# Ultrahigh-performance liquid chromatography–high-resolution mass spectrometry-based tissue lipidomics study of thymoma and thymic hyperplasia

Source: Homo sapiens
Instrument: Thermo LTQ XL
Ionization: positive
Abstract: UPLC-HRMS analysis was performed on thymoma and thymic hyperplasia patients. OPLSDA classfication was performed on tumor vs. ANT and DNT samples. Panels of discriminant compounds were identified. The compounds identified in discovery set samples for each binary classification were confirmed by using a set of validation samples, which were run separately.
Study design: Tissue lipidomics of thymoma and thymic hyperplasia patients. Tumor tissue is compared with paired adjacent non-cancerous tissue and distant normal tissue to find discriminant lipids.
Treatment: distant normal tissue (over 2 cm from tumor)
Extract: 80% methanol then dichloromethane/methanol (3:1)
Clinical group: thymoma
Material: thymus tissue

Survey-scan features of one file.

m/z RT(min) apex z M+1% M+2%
241.594 0.88 3.5e3 - - -
336.326 0.90 3.8e4 1 17 -
399.394 0.90 2.3e4 1 29 -
457.435 0.90 1.6e4 - - -
508.187 0.90 1.3e4 1 41 -
338.331 0.90 1.1e4 1 33 -
184.073 0.90 1.1e4 - - -
526.408 0.90 8.9e3 - - -
523.357 0.90 8.6e3 - - -
415.389 0.90 7.4e3 - - -
593.597 0.90 7.4e3 - - -
520.435 0.90 7.3e3 - - -
295.275 0.90 6.8e3 - - -
310.347 0.90 6.7e3 - - -
306.264 0.90 5.7e3 - - -
799.851 0.90 5.7e3 - - -
228.233 0.90 5.6e3 - - -
360.362 0.90 5.6e3 - - -
323.306 0.90 5.5e3 - - -
896.604 0.90 5.5e3 - - -
237.113 0.90 5.4e3 - - -
427.389 0.90 5.3e3 - - -
485.289 0.90 5.2e3 - - -
344.316 0.90 4.5e3 - - -
147.113 0.90 3.6e3 - - -
168.123 0.90 3.5e3 - - -
397.379 0.91 3.9e4 1 19 -
328.357 0.91 1.9e4 - - -
436.341 0.91 1.5e4 - - -
614.482 0.91 1.5e4 - - -
522.354 0.91 1.4e4 - - -
312.326 0.91 1.1e4 - - -
720.500 0.91 7.3e3 - - -
808.553 0.91 7.0e3 - - -
485.466 0.91 6.2e3 - - -
278.269 0.91 5.4e3 - - -
443.420 0.91 4.5e3 - - -
767.685 0.91 4.3e3 - - -
632.447 0.91 3.9e3 - - -
299.306 0.93 4.9e4 1 14 -
278.248 0.93 4.1e4 1 12 -
116.143 0.93 3.5e4 - - -
496.338 0.93 2.0e4 1 32 -
570.455 0.93 1.5e4 1 32 -
408.368 0.93 1.0e4 - - -
764.526 0.93 7.1e3 - - -
350.378 0.93 6.7e3 - - -
353.352 0.93 6.6e3 - - -
852.579 0.93 5.6e3 - - -
639.638 0.93 4.1e3 - - -
831.548 0.93 3.7e3 - - -
268.076 0.93 3.5e3 - - -
346.347 0.94 2.8e4 - - -
526.430 0.94 1.7e4 1 40 -
364.342 0.94 1.3e4 - - -
374.303 0.94 1.0e4 - - -
370.404 0.94 8.2e3 - - -
446.419 0.94 7.7e3 - - -
480.307 0.94 7.0e3 - - -
363.310 0.94 7.0e3 - - -
676.474 0.94 6.7e3 - - -
194.118 0.94 3.8e3 - - -
499.370 0.94 3.5e3 - - -
254.248 0.96 4.3e4 1 8 -
482.404 0.96 2.4e4 1 27 -
319.284 0.96 1.4e4 - - -
533.503 0.96 1.4e4 - - -
245.734 0.96 1.2e4 - - -
581.398 0.96 8.0e3 - - -
384.372 0.96 7.3e3 - - -
356.316 0.96 7.2e3 - - -
384.325 0.96 6.8e3 - - -
242.249 0.96 6.4e3 - - -
385.360 0.96 5.5e3 - - -
816.872 0.96 5.5e3 - - -
521.540 0.96 5.4e3 - - -
322.274 0.96 4.6e3 - - -
455.345 0.96 3.3e3 - - -
312.363 0.98 4.8e4 1 13 -
275.259 0.98 2.8e4 - - -
438.378 0.98 2.7e4 1 22 -
848.629 0.98 8.2e3 - - -
338.327 0.98 7.2e3 - - -
463.377 0.98 5.4e3 - - -
409.876 0.98 5.2e3 - - -
320.316 0.98 4.5e3 - - -
485.360 0.98 4.2e3 - - -
384.317 0.98 3.6e3 - - -
286.927 0.98 3.5e3 - - -
394.352 0.99 3.4e4 1 11 -
351.323 0.99 2.4e4 - - -
413.266 0.99 7.9e3 - - -
530.211 0.99 7.1e3 - - -
161.071 0.99 3.9e3 - - -
282.316 0.99 3.6e3 - - -
187.047 0.99 3.2e3 - - -
302.246 1.01 4.6e4 1 14 -
617.597 1.01 4.0e4 1 31 -
364.215 1.01 1.8e4 1 17 -
760.576 1.01 1.7e4 1 44 -
804.602 1.01 1.0e4 1 52 -
199.962 1.01 8.2e3 - - -
442.345 1.01 8.1e3 - - -
488.393 1.01 7.9e3 - - -
318.220 1.01 7.8e3 - - -
434.323 1.01 7.3e3 - - -
348.238 1.01 6.5e3 - - -
134.987 1.01 5.4e3 - - -
213.005 1.01 4.5e3 - - -
581.500 1.01 4.4e3 - - -
350.327 1.03 4.5e4 1 13 -
716.551 1.03 1.9e4 1 38 -
325.321 1.03 1.3e4 - - -
456.289 1.03 1.2e4 - - -
306.300 1.03 1.1e4 - - -
263.237 1.03 7.5e3 - - -
649.440 1.03 7.4e3 - - -
429.368 1.03 6.2e3 - - -
678.456 1.03 6.1e3 - - -
236.113 1.03 5.5e3 - - -
470.340 1.03 5.5e3 - - -
225.150 1.03 5.3e3 - - -
430.415 1.03 5.2e3 - - -
582.207 1.03 5.0e3 - - -
664.115 1.03 5.0e3 - - -
530.403 1.03 4.2e3 - - -
583.413 1.03 4.0e3 - - -
755.531 1.03 3.8e3 - - -
333.300 1.03 3.7e3 - - -
265.144 1.03 3.5e3 - - -
649.773 1.03 3.0e3 - - -
270.280 1.04 3.7e4 1 14 -
672.524 1.04 3.2e4 1 28 -
408.292 1.04 1.2e4 - - -
380.352 1.04 1.1e4 - - -
376.318 1.04 7.7e3 - - -
920.614 1.04 7.0e3 2 123 -
258.222 1.04 6.9e3 - - -
294.279 1.04 6.7e3 - - -
370.367 1.04 4.1e3 - - -
366.336 1.04 4.0e3 - - -
268.077 1.04 3.5e3 - - -
340.357 1.04 3.4e3 - - -
678.792 1.04 3.1e3 - - -
119.089 1.04 3.0e3 - - -
628.498 1.06 3.5e4 1 33 -
324.362 1.06 2.1e4 - - -
399.394 1.06 2.0e4 - - -
382.331 1.06 1.6e4 - - -
898.599 1.06 8.7e3 2 94 -
338.378 1.06 8.2e3 - - -
942.626 1.06 5.1e3 - - -
634.763 1.06 4.6e3 - - -
270.296 1.06 4.6e3 - - -
294.316 1.06 4.2e3 - - -
141.113 1.06 4.1e3 - - -
711.503 1.06 3.8e3 - - -
964.644 1.06 3.8e3 2 72 -
619.754 1.06 3.1e3 - - -
653.655 1.07 4.7e4 1 40 10
584.472 1.07 3.9e4 1 26 -
549.571 1.07 3.5e4 - - -
340.394 1.07 2.7e4 1 21 -
115.123 1.07 1.2e4 - - -
876.585 1.07 1.1e4 2 79 -
271.313 1.07 8.3e3 - - -
660.591 1.07 6.6e3 - - -
645.464 1.07 5.1e3 - - -
667.476 1.07 3.5e3 2 105 -
623.643 1.07 3.2e3 - - -
540.446 1.09 4.0e4 1 23 -
270.303 1.09 1.4e4 - - -
270.327 1.09 1.1e4 - - -
854.572 1.09 8.9e3 2 121 -
269.227 1.09 6.5e3 - - -
385.343 1.09 4.8e3 - - -
623.451 1.09 4.2e3 - - -
689.492 1.09 3.5e3 2 115 -
535.519 1.11 1.8e4 - - -
431.384 1.11 1.6e4 - - -
374.363 1.11 1.4e4 - - -
832.559 1.11 9.4e3 2 75 -
279.178 1.11 7.1e3 - - -
242.176 1.11 6.8e3 - - -
610.460 1.11 6.1e3 - - -
601.437 1.11 3.8e3 - - -
168.123 1.11 3.6e3 - - -
356.389 1.12 5.1e4 1 15 -
496.420 1.12 2.9e4 1 25 -
511.519 1.12 1.4e4 - - -
655.633 1.12 8.7e3 - - -
810.547 1.12 7.3e3 2 106 -
876.601 1.12 5.2e3 - - -
607.648 1.12 4.7e3 - - -
603.542 1.12 4.5e3 - - -
501.374 1.12 3.4e3 - - -
568.426 1.14 1.3e4 1 40 -
847.678 1.14 6.3e3 - - -
378.409 1.14 6.0e3 - - -
407.339 1.14 5.7e3 - - -
